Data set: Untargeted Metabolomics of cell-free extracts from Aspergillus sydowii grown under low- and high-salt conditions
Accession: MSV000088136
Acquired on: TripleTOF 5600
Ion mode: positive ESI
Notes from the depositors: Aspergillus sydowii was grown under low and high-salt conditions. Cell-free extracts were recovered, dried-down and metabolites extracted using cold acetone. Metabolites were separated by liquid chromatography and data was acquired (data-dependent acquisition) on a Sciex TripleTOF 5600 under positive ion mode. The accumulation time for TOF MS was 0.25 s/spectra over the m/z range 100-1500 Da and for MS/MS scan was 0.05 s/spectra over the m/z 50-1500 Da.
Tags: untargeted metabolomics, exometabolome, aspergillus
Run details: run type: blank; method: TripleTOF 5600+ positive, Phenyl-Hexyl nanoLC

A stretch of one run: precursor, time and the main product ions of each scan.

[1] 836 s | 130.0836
61.0308	33
89.0604	100

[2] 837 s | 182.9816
97.9681	9
98.9841	30
105.0332	13
109.0235	6
127.0150	63
137.0555	9
137.9637	13
138.9704	5
141.9576	51
155.0466	100

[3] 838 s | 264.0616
139.0396	22
140.0448	26
158.0000	30
158.9733	70
163.9852	23
175.9741	31
188.0089	100
202.9980	24
206.0246	41
229.1498	30

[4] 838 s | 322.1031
158.9710	45
158.9785	10
160.0204	13
160.9897	25
188.0133	48
188.9810	68
188.9976	13
190.0278	24
218.9918	27
234.0161	100

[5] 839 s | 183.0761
97.9692	6
98.9846	14
105.0340	6
109.0231	4
127.0157	24
127.0333	5
137.0531	5
141.9580	17
155.0461	40
183.0793	100

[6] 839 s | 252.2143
158.9720	29
158.9785	26
188.9867	32
207.1640	33
210.9066	18
215.0543	31
234.0117	26
234.1416	67
235.1628	32
252.2169	100

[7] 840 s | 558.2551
86.0954	19
190.1164	23
215.1166	11
216.0960	27
228.1711	45
303.2010	100
328.1995	45
329.1858	42
408.1415	16
445.1882	30

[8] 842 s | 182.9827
80.9939	9
97.9704	13
98.9841	35
105.0338	24
127.0156	68
137.0565	18
137.9632	17
138.9688	12
141.9584	65
155.0447	100

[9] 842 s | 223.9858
138.9644	16
182.9659	100
183.0491	57
207.1584	19
208.0315	99

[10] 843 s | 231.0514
129.0558	52
140.9992	28
143.9575	82
161.9653	29
173.0129	100
184.9832	45
184.9955	31
185.0450	34
185.1111	27
189.9847	54

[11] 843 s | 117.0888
59.0525	100

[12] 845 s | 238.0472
118.9781	20
192.0074	100

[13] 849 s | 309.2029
59.0513	21
117.0893	26
145.0525	12
165.0915	21
175.1302	14
193.1564	35
202.1010	13
221.1535	100
272.8740	17
309.1989	27

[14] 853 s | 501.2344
86.0970	26
158.0909	9
228.1703	41
246.1825	85
271.1743	30
272.1577	39
351.1289	54
387.1878	11
388.1748	22
501.2402	100

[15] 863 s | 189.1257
89.0460	14
118.9439	15
142.9489	12
143.0047	21
143.0880	28
146.9716	16
147.9516	12
160.9513	36
171.1200	82
189.1269	100

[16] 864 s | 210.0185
136.0216	14
164.0172	100
192.0098	32
210.0217	76

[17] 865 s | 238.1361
133.9625	34
146.0021	65
146.9717	100
147.9804	24
176.9875	29
192.0045	93
192.0242	58
196.9769	37
218.1420	24
220.1491	29

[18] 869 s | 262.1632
145.9638	11
157.9992	9
158.9760	23
160.0192	6
163.1077	8
181.1210	17
191.1039	44
204.0142	20
209.1189	100
227.1292	45

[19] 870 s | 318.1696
81.0731	100
91.0549	44
151.0592	51
188.9479	80
202.1070	69
228.0399	63
230.0609	42
231.1251	60
249.1317	66
260.0706	78

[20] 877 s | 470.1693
149.0968	15
165.0863	5
195.0865	11
212.1177	9
213.0575	23
223.0750	10
240.1085	100
470.1670	29

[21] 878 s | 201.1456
109.1018	24
129.0562	10
137.0971	8
137.9643	10
143.0023	14
155.1061	100
156.9881	9
159.9800	11
182.9650	19
185.9824	11

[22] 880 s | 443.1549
125.0659	3
149.0973	7
171.0769	64
185.0995	4
185.1087	4
196.0696	5
213.0601	24
425.1481	6
425.1762	3
443.1599	100

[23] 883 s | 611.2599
86.0972	11
235.1075	18
263.1019	7
376.1857	100

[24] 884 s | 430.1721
112.0905	5
149.0956	11
183.0855	29
200.1117	93
342.0205	4
387.1717	19
413.1340	7
413.1548	35
430.1736	100

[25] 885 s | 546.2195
149.0941	5
213.0564	9
218.1221	8
316.1673	12
387.1720	17
413.1476	100
546.2214	34

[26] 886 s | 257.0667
128.9505	20
145.1209	34
167.0414	10
172.9927	12
175.0047	12
212.0350	100
213.0451	14
215.8835	11
216.0307	75
239.1118	43

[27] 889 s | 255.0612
157.9687	6
170.9885	10
171.9959	5
173.0094	20
191.1042	6
197.1046	6
209.0028	5
210.0568	10
214.0382	100
232.0491	10

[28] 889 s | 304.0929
199.1669	13
206.0363	12
213.0231	13
216.1303	12
231.0305	26
258.0714	25
259.0601	100
262.0878	15
263.0470	17
304.0943	60

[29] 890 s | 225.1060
123.0059	20
136.9261	4
139.9698	2
151.0348	16
179.0690	22
209.0296	3
209.0389	9
225.1041	100

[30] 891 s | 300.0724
158.9946	14
170.9939	13
207.0791	15
241.0378	88
259.0449	100
259.0630	33
282.0546	20
283.0632	16
284.0450	52
300.0706	19

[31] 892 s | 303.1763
212.0348	38
215.1254	100
239.0388	45
241.0686	45
245.0820	36
257.0442	56
257.0721	36
257.2490	46
262.0562	42
285.0580	37

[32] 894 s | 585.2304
149.0956	4
238.1227	4
296.1226	6
314.1327	6
327.1718	5
338.1412	11
355.1709	41
510.2091	5
526.1867	11
585.2302	100

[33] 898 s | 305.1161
141.0339	17
155.0480	23
156.0532	11
169.0632	9
189.1257	35
199.0698	15
217.1642	10
287.0864	11
288.1126	8
305.1158	100

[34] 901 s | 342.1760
120.0810	100
158.9724	35
215.1062	30
232.1392	60
239.1499	50
288.2122	29
301.1374	32
311.1441	59
324.0216	29
324.1100	29

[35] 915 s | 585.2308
213.0593	7
240.1091	15
327.1775	6
338.1500	8
355.1738	40
413.1509	17
470.1703	28
510.1972	15
567.2278	6
585.2312	100

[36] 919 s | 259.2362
129.0550	4
171.1347	4
175.1137	9
185.1164	6
189.1255	36
198.1846	80
203.1472	4
241.0515	5
242.2119	16
259.2358	100

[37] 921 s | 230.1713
160.9510	8
166.1567	8
188.9863	16
194.1528	31
212.1638	100
213.1479	4
230.1691	6

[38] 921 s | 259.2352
129.0556	4
171.0518	9
185.1155	6
189.1255	38
195.0273	6
198.1845	67
241.0433	6
241.1866	9
242.2086	12
259.2351	100

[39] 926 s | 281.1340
135.0817	70
149.0231	59
150.0274	78
151.0289	100
188.9775	45
234.0265	37
235.0131	40
265.0109	32
265.0264	54
281.1330	51

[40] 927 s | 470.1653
149.0950	11
195.0975	4
212.1160	4
213.0587	15
223.0829	5
240.1077	100
470.1686	88

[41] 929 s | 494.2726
293.1268	8
378.1809	36
423.2348	100
494.2715	13

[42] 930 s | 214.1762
84.9615	9
141.0004	47
158.0253	78
161.1379	15
173.0093	40
173.0215	12
179.1393	13
179.1558	10
196.1685	19
214.1782	100

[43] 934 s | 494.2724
293.1273	5
378.1783	38
423.2360	100
494.2767	16

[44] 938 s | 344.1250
114.0647	6
119.0861	2
121.1004	3
143.0928	2
149.0952	11
165.0885	3
213.0548	18
240.9532	2
327.0784	3
344.1268	100

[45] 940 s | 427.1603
149.0964	6
156.0664	7
169.1065	9
180.0823	4
185.1157	7
197.1049	23
213.0567	13
272.1019	9
352.1305	8
427.1614	100

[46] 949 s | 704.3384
114.0938	7
142.0861	40
233.1628	10
261.1565	100
399.2333	6
444.1898	37
451.1939	14
557.2707	64
629.2937	7
704.3469	28

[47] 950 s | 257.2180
139.1538	12
145.1225	21
194.1925	10
211.0657	4
222.1872	41
239.1168	13
239.1673	6
239.1923	6
240.1928	100
257.2206	49

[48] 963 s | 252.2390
139.0387	4
140.0426	3
158.9731	4
160.9889	2
188.0121	5
188.9822	6
216.1296	4
234.0173	6
234.1362	50
252.2422	100

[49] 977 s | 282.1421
226.1816	1
233.1332	3
236.0569	3
247.1148	6
264.1235	4
264.1380	17
282.1379	100

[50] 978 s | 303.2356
60.0576	100
89.0625	15
145.0437	19
157.0365	13
245.0753	19
256.8068	25
257.2410	25
267.1680	19
285.1660	53
285.1914	18

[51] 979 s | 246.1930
158.0386	10
182.1784	7
187.9927	6
205.0083	6
208.1665	11
210.1743	37
211.1353	12
226.1776	14
228.1859	100
246.1948	8

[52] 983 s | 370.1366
121.1014	17
140.0816	100
143.0922	8
148.0687	12
149.0970	59
165.0895	24
213.0582	92
282.1284	14
306.0603	11
352.1399	28

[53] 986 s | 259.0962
149.0969	6
150.1036	90
151.1120	8
185.0170	5
185.1140	6
189.1260	36
197.1529	5
214.1765	24
231.0683	100
259.0941	25

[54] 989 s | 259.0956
129.0545	7
150.1031	85
151.1115	8
175.1104	8
185.1153	7
189.1255	45
197.1517	9
214.1769	40
231.0667	100
259.0967	23

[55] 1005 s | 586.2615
215.1133	22
283.1505	5
299.1294	33
324.1376	17
356.2008	9
428.1709	100
444.1837	30
470.1688	5
513.2131	26
586.2577	36

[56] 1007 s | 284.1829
158.9728	36
165.8990	100
188.0096	35
195.9456	27
202.1040	17
237.9221	64
238.9680	44
239.1364	16
242.0491	16
249.1320	17

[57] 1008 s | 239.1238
105.0379	13
123.0045	21
163.0757	100
165.0112	33
193.0488	58
197.0748	50
221.0783	18
221.1461	19
233.7683	14
239.1271	16

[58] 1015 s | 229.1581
129.0550	11
141.9600	19
143.0885	42
159.9554	14
182.9611	28
183.0496	19
183.1230	17
187.9880	39
211.1505	100
229.1583	57

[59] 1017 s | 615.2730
144.1002	76
172.0952	22
324.1391	5
357.2292	9
385.2149	34
444.1903	9
451.2332	8
540.2424	38
540.2667	15
615.2763	100

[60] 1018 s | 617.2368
144.1014	6
213.0591	6
270.1222	6
330.1633	5
346.1396	9
359.1837	12
370.1472	17
387.1774	41
542.2422	8
617.2321	100
